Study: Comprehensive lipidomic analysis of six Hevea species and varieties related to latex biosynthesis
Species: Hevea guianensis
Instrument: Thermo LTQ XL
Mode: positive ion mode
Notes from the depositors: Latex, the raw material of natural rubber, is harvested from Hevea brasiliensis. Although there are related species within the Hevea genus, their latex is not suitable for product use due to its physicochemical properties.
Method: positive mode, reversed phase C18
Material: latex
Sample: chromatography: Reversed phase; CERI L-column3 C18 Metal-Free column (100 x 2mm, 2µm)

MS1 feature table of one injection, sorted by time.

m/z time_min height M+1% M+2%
299.1 4.51 4.8e3 - -
429.1 4.58 4.0e3 - -
341.1 4.67 5.2e3 - -
503.1 4.72 3.2e3 - -
223.1 4.77 2.3e3 - -
503.1 4.81 4.1e3 - -
341.1 4.90 3.9e3 - -
359.0 4.92 4.0e3 - -
356.1 4.94 2.1e3 - -
1163.6 5.05 2.2e3 - -
429.1 5.15 4.4e3 - -
221.1 5.15 4.2e3 - -
1146.6 5.19 3.5e3 - -
341.1 5.23 4.0e3 - -
503.1 5.35 2.3e3 - -
221.1 5.49 3.9e3 - -
281.1 5.50 3.6e3 - -
341.1 5.51 3.2e3 - -
341.1 5.54 4.0e3 - -
1146.6 5.54 2.3e3 - -
503.1 5.56 4.5e3 - -
281.1 5.61 4.4e3 - -
359.0 5.61 3.3e3 - -
1163.6 5.64 1.9e3 - -
1146.6 5.70 2.9e3 - -
429.1 5.72 4.2e3 - -
503.1 5.72 3.7e3 - -
1181.1 5.77 2.1e3 - -
207.1 5.84 1.7e3 - -
1163.6 5.90 2.3e3 - -
1146.6 5.92 2.6e3 - -
203.1 5.94 1.5e3 - -
341.1 5.95 3.6e3 - -
416.0 6.01 2.3e3 - -
299.1 6.04 5.4e3 - -
341.1 6.07 3.5e3 - -
359.0 6.08 4.0e3 - -
503.1 6.11 4.9e3 - -
221.1 6.13 3.9e3 - -
219.1 6.15 2.1e3 - -
341.1 6.23 3.6e3 - -
503.1 6.25 4.8e3 - -
219.2 6.34 2.1e3 - -
503.1 6.36 3.9e3 - -
341.1 6.40 3.9e3 - -
203.1 6.41 1.9e3 - -
299.1 6.50 4.5e3 - -
281.1 6.50 3.9e3 - -
503.1 6.51 4.6e3 - -
281.0 6.54 3.4e3 - -
225.1 6.55 2.0e3 - -
429.1 6.57 4.2e3 - -
219.2 6.59 2.2e3 - -
341.1 6.63 3.6e3 - -
299.1 6.65 4.6e3 - -
503.1 6.65 4.1e3 - -
221.1 6.65 3.8e3 - -
341.1 6.75 3.3e3 - -
299.1 6.79 3.8e3 - -
583.2 6.79 2.8e3 - -
219.2 6.83 1.9e3 - -
281.1 6.84 3.2e3 - -
519.1 6.85 2.4e3 - -
299.1 6.88 4.7e3 - -
221.1 6.88 4.3e3 - -
1306.1 6.88 2.2e3 - -
359.0 6.90 3.0e3 - -
341.1 6.94 3.6e3 - -
359.0 6.95 4.3e3 - -
1146.6 6.99 3.4e3 - -
299.1 7.01 4.7e3 - -
790.4 7.02 2.3e3 - -
209.1 7.05 1.5e3 - -
519.2 7.12 2.6e3 - -
415.1 7.20 2.7e3 - -
1163.6 7.21 1.9e3 - -
1303.2 7.23 1.9e3 - -
299.1 7.26 5.4e3 - -
429.1 7.26 3.9e3 - -
219.1 7.27 1.9e3 - -
504.1 7.28 2.9e3 - -
225.1 7.30 3.1e3 - -
341.1 7.33 4.2e3 - -
1146.6 7.34 2.9e3 - -
595.2 7.35 3.6e3 - -
504.2 7.40 2.7e3 - -
519.1 7.43 2.6e3 - -
583.2 7.44 3.9e3 - -
219.2 7.45 2.0e3 - -
341.1 7.52 4.6e3 - -
221.1 7.54 3.5e3 - -
416.0 7.54 1.8e3 - -
429.1 7.59 4.6e3 - -
299.1 7.61 4.5e3 - -
341.1 7.61 3.8e3 - -
487.3 7.62 2.5e3 - -
357.0 7.62 1.6e3 - -
503.1 7.66 5.3e3 41 -
341.1 7.66 3.6e3 - -
223.1 7.70 3.4e3 - -
281.1 7.72 4.7e3 - -
357.1 7.76 1.9e3 - -
1146.6 7.79 2.4e3 - -
359.0 7.86 4.5e3 - -
221.1 7.86 3.5e3 - -
487.3 7.89 2.5e3 - -
519.2 7.90 2.6e3 - -
341.1 7.92 5.1e3 - -
487.3 7.98 3.1e3 - -
745.3 8.09 2.5e3 - -
223.1 8.12 2.8e3 - -
519.1 8.13 3.9e3 - -
762.3 8.14 2.4e3 - -
596.2 8.15 2.8e3 - -
281.1 8.20 3.1e3 - -
341.1 8.21 3.9e3 - -
359.0 8.29 3.6e3 - -
745.3 8.29 3.1e3 - -
583.2 8.36 2.7e3 - -
341.1 8.37 4.9e3 - -
281.1 8.37 2.8e3 - -
519.2 8.39 2.9e3 - -
359.0 8.40 3.8e3 - -
308.8 8.40 1.3e3 - -
415.1 8.44 2.2e3 - -
401.1 8.44 2.0e3 - -
223.1 8.46 3.0e3 - -
299.1 8.48 5.0e3 - -
359.0 8.48 4.1e3 - -
639.2 8.50 3.4e3 - -
221.1 8.53 4.2e3 - -
487.3 8.54 4.7e3 - -
203.1 8.58 2.1e3 - -
621.2 8.61 2.6e3 - -
223.1 8.65 3.9e3 - -
1303.2 8.65 2.5e3 - -
504.1 8.71 2.5e3 - -
528.4 8.72 3.4e3 - -
745.3 8.75 4.1e3 - -
596.2 8.75 3.7e3 - -
415.1 8.75 2.1e3 - -
341.1 8.76 4.5e3 - -
497.2 8.79 3.4e3 - -
519.2 8.80 2.6e3 - -
219.2 8.82 2.4e3 - -
359.0 8.83 3.4e3 - -
401.1 8.83 2.6e3 - -
225.0 8.83 2.3e3 - -
1163.7 8.83 1.7e3 - -
762.3 8.85 4.8e3 - -
221.1 8.85 2.7e3 - -
597.3 8.87 2.1e3 - -
209.1 8.89 1.8e3 - -
791.4 8.95 4.2e3 - -
519.2 8.95 2.5e3 - -
341.1 8.96 4.2e3 - -
763.4 8.97 2.2e3 - -
671.3 9.09 5.0e3 - -
557.3 9.09 4.1e3 - -
745.3 9.12 4.9e3 - -
550.4 9.12 4.4e3 - -
258.1 9.12 4.3e3 - -
497.2 9.19 4.0e3 - -
1031.5 9.20 3.2e3 - -
519.2 9.20 2.9e3 - -
1106.7 9.22 4.0e3 - -
281.1 9.22 2.3e3 - -
431.2 9.23 3.1e3 - -
597.3 9.23 2.5e3 - -
224.9 9.23 1.4e3 - -
221.1 9.25 3.8e3 - -
1032.5 9.25 2.1e3 - -
223.1 9.28 3.6e3 - -
547.4 9.28 2.7e3 - -
209.1 9.32 2.1e3 - -
281.1 9.36 3.9e3 - -
519.2 9.40 3.0e3 - -
349.2 9.43 1.8e3 - -
621.1 9.45 4.1e3 - -
203.2 9.45 2.1e3 - -
281.2 9.49 2.3e3 - -
1031.5 9.52 3.4e3 - -
299.1 9.58 4.8e3 - -
519.2 9.71 3.1e3 - -
282.0 9.71 1.5e3 - -
221.1 9.72 3.9e3 - -
488.3 9.72 2.6e3 - -
341.1 9.75 4.7e3 - -
209.1 9.75 1.8e3 - -
283.2 9.76 3.8e3 - -
621.2 9.76 3.5e3 - -
223.1 9.80 4.3e3 - -
225.0 9.80 2.7e3 - -
547.4 9.83 2.5e3 - -
583.2 9.83 2.4e3 - -
431.2 9.94 2.2e3 - -
639.2 9.98 5.3e3 - -
497.2 9.98 4.5e3 - -
299.1 9.98 4.0e3 - -
341.1 10.00 4.3e3 - -
